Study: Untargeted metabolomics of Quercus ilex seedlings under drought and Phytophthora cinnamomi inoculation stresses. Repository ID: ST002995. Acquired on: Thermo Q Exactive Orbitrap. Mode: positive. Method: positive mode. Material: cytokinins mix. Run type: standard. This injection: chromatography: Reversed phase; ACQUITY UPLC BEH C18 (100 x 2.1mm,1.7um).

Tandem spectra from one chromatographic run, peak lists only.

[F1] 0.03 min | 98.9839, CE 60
62.963|7
80.973|16
98.984|1000

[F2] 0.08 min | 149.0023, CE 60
53.939|80
54.947|309
55.935|40
56.965|244
60.986|110
65.038|119
70.942|216
71.929|72
72.957|63
78.034|47
78.997|460
84.960|968
88.952|233
90.948|44
96.045|43
97.008|1000
102.968|288
106.992|91
107.950|63
111.023|572
116.947|82
120.979|144
121.008|47
121.029|61
121.040|72
125.002|358
125.961|45
131.024|60
134.958|85
139.018|135

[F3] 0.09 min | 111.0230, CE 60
60.986|118
78.997|377
93.013|63
97.008|942
111.023|1000

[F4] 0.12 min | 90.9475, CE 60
55.935|69
65.038|50
72.937|1000
73.065|43
90.948|789

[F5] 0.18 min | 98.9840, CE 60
62.963|6
80.973|16
81.070|5
98.984|1000

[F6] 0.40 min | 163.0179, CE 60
54.947|40
56.965|251
60.986|95
78.997|193
84.960|1000
97.007|240
98.975|93
102.970|154
111.023|134
116.986|80
121.007|402
139.018|610
149.002|58
153.034|55

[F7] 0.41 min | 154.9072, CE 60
56.942|31
60.986|113
72.937|37
78.997|195
80.993|143
90.948|36
93.013|29
97.007|170
99.003|468
111.023|133
113.019|720
141.014|228
154.907|1000

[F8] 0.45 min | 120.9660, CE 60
56.965|296
84.960|1000
97.008|104
102.970|162
111.023|53

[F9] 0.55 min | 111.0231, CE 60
55.054|41
60.986|156
69.070|34
78.997|332
93.013|62
97.008|849
111.023|1000

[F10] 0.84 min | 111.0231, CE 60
55.054|43
60.986|159
78.997|371
83.049|41
93.013|46
97.008|920
111.023|1000

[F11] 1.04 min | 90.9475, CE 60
55.935|63
65.039|47
72.937|1000
90.948|784

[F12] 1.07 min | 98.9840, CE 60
62.963|6
80.973|16
98.984|1000
